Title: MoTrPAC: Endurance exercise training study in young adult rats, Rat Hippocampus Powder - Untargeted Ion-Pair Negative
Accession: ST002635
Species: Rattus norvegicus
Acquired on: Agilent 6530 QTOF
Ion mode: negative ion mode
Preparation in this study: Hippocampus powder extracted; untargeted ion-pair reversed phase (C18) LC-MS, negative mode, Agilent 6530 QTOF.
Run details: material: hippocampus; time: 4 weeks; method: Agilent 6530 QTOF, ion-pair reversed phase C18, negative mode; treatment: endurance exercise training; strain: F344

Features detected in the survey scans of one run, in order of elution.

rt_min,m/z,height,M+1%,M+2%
13.89,850.078,1.2e3,-,-
13.89,841.042,1.1e3,-,-
13.89,896.063,1.1e3,-,-
13.89,1185.061,1.1e3,-,-
13.91,143.991,1.6e3,-,-
13.91,794.054,1.5e3,-,-
13.91,826.046,1.3e3,-,-
13.91,822.056,1.2e3,-,-
13.91,728.038,1.2e3,-,-
13.91,810.050,1.1e3,-,-
13.91,1173.053,1.0e3,-,-
13.91,914.078,1.0e3,-,-
13.92,367.213,4.2e3,-,-
13.92,756.047,1.7e3,64,-
13.92,856.064,1.4e3,-,-
13.92,749.045,1.3e3,-,-
13.92,852.059,1.3e3,-,-
13.92,659.031,1.1e3,-,-
13.92,780.049,1.1e3,-,-
13.92,390.000,1.0e3,-,-
13.92,904.086,1.0e3,-,-
13.94,818.045,1.3e3,-,-
13.94,819.048,1.2e3,-,-
13.94,813.042,1.1e3,-,-
13.94,760.031,1.0e3,-,-
13.96,473.220,1.6e3,-,-
13.96,546.266,1.5e3,-,-
13.96,800.051,1.4e3,-,-
13.96,763.024,1.2e3,-,-
13.96,1181.050,1.1e3,-,-
13.96,739.032,1.1e3,-,-
13.96,742.039,1.1e3,-,-
13.96,918.075,1.1e3,-,-
13.96,967.057,1.0e3,-,-
13.97,866.069,1.1e3,-,-
13.97,890.062,1.0e3,-,-
13.97,785.039,9.9e2,-,-
13.99,411.250,2.9e3,-,-
13.99,469.028,1.7e3,-,-
13.99,751.026,1.5e3,-,-
13.99,1031.037,1.2e3,-,-
13.99,1019.056,1.0e3,-,-
13.99,512.310,9.9e2,-,-
14.01,1085.059,1.6e3,-,-
14.01,1075.046,1.2e3,-,-
14.01,1137.045,1.2e3,-,-
14.01,1017.036,1.1e3,-,-
14.01,827.030,1.0e3,-,-
14.02,472.257,1.4e3,-,-
14.02,1113.047,1.3e3,-,-
14.02,730.032,1.2e3,-,-
14.02,870.050,1.1e3,-,-
14.02,839.041,9.9e2,-,-
14.04,391.289,3.0e3,-,-
14.04,1025.042,1.3e3,-,-
14.04,486.256,1.2e3,-,-
14.04,793.034,1.1e3,-,-
14.04,1178.056,1.0e3,-,-
14.04,1061.054,1.0e3,-,-
14.06,1151.052,1.4e3,95,-
14.06,1115.059,1.3e3,69,-
14.06,1027.039,1.2e3,-,-
14.06,1053.051,1.1e3,-,-
14.07,911.764,4.1e3,-,-
14.07,1129.056,1.6e3,-,-
14.07,954.047,1.5e3,-,-
14.07,1127.053,1.3e3,-,-
14.07,939.040,1.3e3,-,-
14.07,1041.044,1.3e3,-,-
14.07,1146.065,1.1e3,-,-
14.07,957.044,1.0e3,-,-
14.09,571.854,2.7e3,-,-
14.09,572.311,2.0e3,-,-
14.09,1109.046,1.8e3,-,-
14.09,1149.052,1.6e3,-,-
14.09,1073.048,1.6e3,82,78
14.09,1133.051,1.6e3,-,-
14.09,1071.057,1.5e3,-,-
14.09,1113.061,1.5e3,-,-
14.09,1055.050,1.3e3,-,-
14.09,1029.039,1.2e3,-,-
14.09,937.036,1.1e3,-,-
14.09,991.050,1.0e3,-,-
14.09,955.031,1.0e3,-,-
14.09,554.007,9.7e2,-,-
14.11,1163.064,1.9e3,-,-
14.11,1197.065,1.8e3,-,-
14.11,1119.050,1.7e3,-,-
14.11,1076.056,1.7e3,79,-
14.11,1169.055,1.6e3,-,-
14.11,1193.059,1.6e3,70,-
14.11,1101.055,1.5e3,-,-
14.11,1065.041,1.4e3,-,-
14.11,1190.064,1.3e3,-,-
14.11,1100.064,1.3e3,-,-
14.11,1023.049,1.3e3,-,-
14.11,911.010,1.2e3,-,-
14.11,1106.068,1.2e3,-,-
14.11,402.299,1.2e3,-,-
14.11,956.055,1.0e3,-,-
14.11,474.978,1.0e3,-,-
14.12,327.196,2.6e3,-,-
14.12,1038.024,2.2e3,-,-
14.12,1147.054,1.9e3,-,-
14.12,1165.060,1.8e3,-,-
14.12,1153.058,1.7e3,78,-
14.12,1183.065,1.7e3,72,90
14.12,1167.052,1.6e3,-,-
14.12,1043.046,1.5e3,-,-
14.12,1145.055,1.5e3,-,-
14.12,1021.045,1.5e3,-,-
14.12,494.329,1.4e3,-,-
14.12,1045.035,1.3e3,-,-
14.12,1136.057,1.3e3,-,-
14.12,1058.052,1.2e3,97,-
14.12,1011.034,1.1e3,-,-
14.12,943.044,9.7e2,-,-
14.12,1126.070,9.7e2,-,-
14.14,1081.718,4.6e3,-,-
14.14,471.264,4.2e3,-,-
14.14,467.287,2.9e3,-,-
14.14,953.045,2.4e3,-,-
14.14,1105.046,2.0e3,-,-
14.14,112.986,1.8e3,-,-
14.14,468.285,1.8e3,-,-
14.14,1083.047,1.8e3,-,-
14.14,1175.059,1.7e3,-,-
14.14,1181.060,1.7e3,-,-
14.14,1040.046,1.7e3,-,-
14.14,1143.053,1.7e3,-,-
14.14,1091.052,1.7e3,71,-
14.14,982.026,1.6e3,-,-
14.14,1156.064,1.5e3,-,-
14.14,544.281,1.5e3,-,-
14.14,1035.042,1.5e3,-,-
14.14,1085.043,1.4e3,108,109
14.14,1067.048,1.3e3,99,-
14.14,1124.049,1.3e3,-,-
14.14,1131.054,1.3e3,-,-
14.14,967.036,1.3e3,-,-
14.14,1186.065,1.3e3,-,-
14.14,1053.037,1.3e3,-,-
14.14,586.327,1.2e3,-,-
14.14,1005.033,1.2e3,-,-
14.14,1118.061,1.2e3,-,-
14.14,1030.068,1.2e3,-,-
14.14,1016.053,1.1e3,-,-
14.14,1018.060,1.0e3,-,-
14.14,784.022,9.9e2,-,-
14.14,1044.063,9.8e2,-,-
14.16,1166.696,4.0e3,-,-
14.16,389.309,2.4e3,-,-
14.16,1159.060,2.1e3,61,-
14.16,1125.052,2.0e3,-,-
14.16,1051.047,1.9e3,-,-
14.16,1157.059,1.8e3,89,-
14.16,1173.060,1.7e3,-,-
14.16,1177.061,1.7e3,78,-
14.16,1137.057,1.6e3,-,-
14.16,1102.067,1.4e3,-,-
14.16,1026.050,1.4e3,-,-
14.16,1099.054,1.4e3,-,-
14.16,1049.045,1.3e3,-,-
14.16,1042.063,1.3e3,-,-
14.16,1020.061,1.2e3,-,-
14.16,1114.060,1.1e3,-,-
14.16,1002.062,1.1e3,-,-
14.16,1013.044,1.1e3,97,-
14.16,1046.061,1.1e3,-,-
14.16,1004.040,1.0e3,-,-
14.17,1171.051,2.0e3,-,-
14.17,1063.052,1.5e3,-,-
14.17,973.054,1.1e3,-,-
14.17,1034.056,1.1e3,-,-
14.17,975.038,1.0e3,-,-
14.21,1127.016,2.0e3,-,-
14.21,1079.008,1.6e3,-,-
14.21,1075.030,1.4e3,-,-
14.21,998.041,1.3e3,-,-
14.21,1090.019,1.3e3,-,-
14.21,1000.052,1.1e3,-,-
14.22,1150.030,1.9e3,-,-
14.22,1175.007,1.7e3,-,-
14.22,1067.005,1.7e3,-,-
14.22,1116.019,1.6e3,-,-
14.22,1013.010,1.6e3,-,-
14.22,1102.017,1.5e3,-,-
14.22,1095.014,1.5e3,-,-
14.22,999.028,1.2e3,-,-
14.24,1089.041,1.6e3,-,-
14.24,1094.037,1.5e3,-,-
14.24,1064.051,1.3e3,-,-
14.26,391.277,2.2e3,-,-
14.26,1171.015,1.9e3,-,-
14.26,1153.017,1.8e3,-,-
14.26,1120.020,1.7e3,-,-
14.26,1166.016,1.7e3,-,-
14.26,1109.007,1.7e3,-,-
14.26,1195.010,1.6e3,-,-
14.26,1180.026,1.6e3,-,-
14.26,1086.017,1.5e3,-,-
14.26,990.011,1.4e3,-,-
14.26,1033.004,1.3e3,-,-
14.26,979.007,1.1e3,-,-
14.26,940.010,1.1e3,-,-
14.26,542.297,1.1e3,-,-
14.26,890.013,1.0e3,-,-
14.27,1167.051,2.2e3,-,-
14.27,1189.064,1.8e3,-,-
14.27,1096.051,1.7e3,-,-
14.27,1138.067,1.7e3,-,-
14.27,1020.041,1.6e3,-,-
14.27,1048.050,1.6e3,-,-
14.27,1103.053,1.6e3,-,-
14.27,1118.065,1.6e3,-,-
14.27,1047.033,1.6e3,-,-
14.27,920.031,1.5e3,-,-
14.27,1044.050,1.4e3,-,-
14.27,1017.037,1.2e3,-,-
14.27,993.029,1.2e3,-,-
14.27,924.056,9.8e2,-,-
14.27,910.039,9.8e2,-,-
14.29,1186.028,2.7e3,-,-
14.29,571.835,2.6e3,-,-
14.29,1189.009,2.2e3,-,-
14.29,1089.003,2.0e3,-,-
14.29,1173.005,2.0e3,-,-
14.29,1149.006,1.8e3,-,-
14.29,1098.021,1.8e3,-,-
14.29,1161.009,1.8e3,-,-
14.29,1125.016,1.7e3,-,-
14.29,1087.004,1.7e3,-,-
14.29,1155.010,1.7e3,-,-
14.29,1157.016,1.7e3,-,-
14.29,1050.015,1.6e3,-,-
14.29,1007.010,1.6e3,-,-
14.29,1063.005,1.5e3,-,-
14.29,1019.001,1.4e3,-,-
14.29,986.012,1.3e3,-,-
14.29,932.986,1.2e3,-,-
14.31,1140.058,1.9e3,-,-
14.31,1149.058,1.7e3,-,-
14.31,1060.057,1.6e3,-,-
14.31,1011.036,1.6e3,-,-
14.31,1077.044,1.4e3,-,-
14.31,1010.040,1.3e3,-,-
14.31,969.025,1.2e3,-,-
14.31,989.030,1.0e3,-,-
14.31,900.023,9.8e2,-,-
14.32,1054.038,1.7e3,-,-
14.32,546.267,1.2e3,-,-
14.32,995.030,1.2e3,-,-
14.32,486.268,1.1e3,-,-
14.32,962.045,1.1e3,-,-
14.32,968.044,1.0e3,-,-
14.34,494.315,2.0e3,-,-
14.34,1120.036,1.9e3,-,-
14.34,1146.029,1.9e3,-,-
14.34,1128.024,1.9e3,-,-
14.34,1072.018,1.9e3,-,-
14.34,1088.018,1.8e3,-,-
14.34,1069.012,1.7e3,-,-
14.34,1054.021,1.7e3,-,-
14.34,1036.017,1.7e3,-,-
14.34,1174.024,1.6e3,-,-
14.34,1045.007,1.4e3,-,-
14.34,1027.013,1.4e3,-,-
14.34,995.005,1.3e3,-,-
14.36,471.253,4.5e3,-,-
14.36,996.720,3.6e3,-,-
14.36,130.941,2.7e3,-,-
14.36,316.914,2.2e3,-,-
14.36,1170.033,2.1e3,-,-
14.36,1104.022,2.0e3,-,-
14.36,1147.015,2.0e3,-,-
14.36,1163.017,1.8e3,-,-
14.36,1101.012,1.7e3,-,-
14.36,1102.033,1.7e3,-,-
14.36,1014.029,1.7e3,-,-
14.36,1094.020,1.7e3,-,-
14.36,1099.012,1.6e3,-,-
14.36,1031.011,1.5e3,-,-
14.36,1053.020,1.5e3,-,-
14.36,988.032,1.4e3,-,-
14.36,469.020,1.4e3,-,-
14.36,960.015,1.3e3,-,-
14.36,141.013,1.2e3,-,-
14.36,955.022,1.1e3,-,-
14.36,1003.006,1.1e3,-,-
14.36,959.008,9.9e2,-,-
14.37,350.117,2.1e3,-,-
14.37,1050.030,2.0e3,-,-
14.37,1112.027,2.0e3,-,-
14.37,605.042,2.0e3,-,-
14.37,1136.024,2.0e3,-,-
14.37,1149.019,1.9e3,-,-
14.37,1038.998,1.9e3,-,-
14.37,1122.998,1.9e3,-,-
14.37,1164.037,1.8e3,-,-
14.37,1144.031,1.8e3,-,-
14.37,1168.028,1.7e3,-,-
14.37,1097.012,1.7e3,-,-
14.37,1183.022,1.7e3,112,-
14.37,1082.022,1.7e3,-,-
14.37,1044.020,1.6e3,-,-
14.37,1143.007,1.5e3,-,-
14.37,387.015,1.5e3,-,-
14.37,1047.013,1.5e3,-,-
14.37,964.005,1.3e3,-,-
14.37,992.019,1.3e3,-,-
14.37,988.013,1.3e3,-,-
14.37,774.997,1.3e3,-,-
14.39,1176.032,2.2e3,-,-
14.39,1166.036,2.1e3,-,-
14.39,1140.033,2.1e3,-,-
14.39,750.389,2.0e3,-,-
14.39,1172.038,1.9e3,-,-
14.39,1192.033,1.8e3,-,-
14.39,1187.017,1.8e3,102,-
14.39,990.024,1.8e3,-,-
14.39,1018.023,1.7e3,58,-
14.39,1086.029,1.6e3,-,-
14.39,984.994,1.6e3,-,-
14.39,1071.009,1.5e3,-,-
14.39,978.010,1.5e3,-,-
14.39,1005.014,1.4e3,-,-
14.39,1017.011,1.4e3,-,-
14.39,967.017,1.3e3,-,-
14.39,407.255,1.3e3,-,-
14.39,944.015,1.2e3,-,-
14.39,469.274,1.2e3,-,-
14.39,563.343,1.1e3,-,-
14.39,556.965,9.8e2,-,-
14.41,484.266,3.7e3,40,-
14.41,1138.028,2.1e3,-,-
14.41,1080.021,2.0e3,-,-
14.41,1122.026,1.9e3,-,-
14.41,1058.021,1.8e3,-,-
14.41,1068.019,1.8e3,-,-
14.41,1116.027,1.7e3,-,-
14.41,1042.024,1.7e3,-,-
14.41,1113.010,1.7e3,106,-
14.41,1030.016,1.6e3,-,-
14.41,551.309,1.6e3,-,-
14.41,1178.040,1.6e3,-,-
14.41,1195.020,1.5e3,109,-
14.41,143.987,1.5e3,-,-
14.41,1091.016,1.4e3,-,-
14.41,1119.024,1.4e3,-,-
14.41,1037.012,1.4e3,-,-
14.41,928.019,1.3e3,-,-
14.41,975.010,1.1e3,-,-
14.41,944.993,1.1e3,-,-
14.41,940.019,1.1e3,-,-
14.41,1127.128,1.0e3,-,-
14.42,983.977,3.7e3,-,-
14.42,976.962,3.0e3,-,-
14.42,401.891,2.3e3,-,-
14.42,1146.904,2.3e3,-,-
14.42,1142.024,2.1e3,-,-
14.42,976.013,1.8e3,-,-
14.42,1110.021,1.7e3,-,-
14.42,617.281,1.5e3,-,-
14.42,996.010,1.4e3,-,-
14.42,1105.006,1.4e3,-,-
14.42,1070.010,1.4e3,-,-
14.42,1000.996,1.3e3,-,-
14.42,570.319,1.3e3,-,-
14.42,1137.008,1.3e3,-,-
14.42,1035.006,1.3e3,-,-
14.42,787.228,1.3e3,-,-
14.42,991.013,1.2e3,-,-
14.42,546.260,1.2e3,-,-
14.42,948.008,1.2e3,-,-
14.42,973.007,1.1e3,-,-
14.42,930.009,1.0e3,-,-
14.44,467.276,2.9e3,-,-
14.44,1061.922,2.4e3,-,-
14.44,1182.022,2.0e3,-,-
14.44,1152.019,2.0e3,-,-
14.44,1062.008,1.9e3,-,-
14.44,1078.016,1.8e3,-,-
14.44,1083.011,1.8e3,-,-
14.44,1190.017,1.6e3,84,-
14.44,1008.013,1.6e3,81,-
14.44,1085.012,1.6e3,-,-
14.44,1004.002,1.6e3,-,-
14.44,1074.021,1.6e3,-,-
14.44,998.016,1.5e3,-,-
14.44,1158.999,1.5e3,-,-
14.44,648.312,1.4e3,-,-
14.44,942.014,1.4e3,-,-
14.44,1073.009,1.4e3,-,-
14.44,497.290,1.3e3,-,-
14.44,872.204,1.3e3,-,-
14.44,952.002,1.3e3,-,-
14.44,993.997,1.2e3,-,-
14.44,921.002,1.2e3,-,-
14.46,722.024,4.7e3,32,-
14.46,801.966,4.0e3,-,-
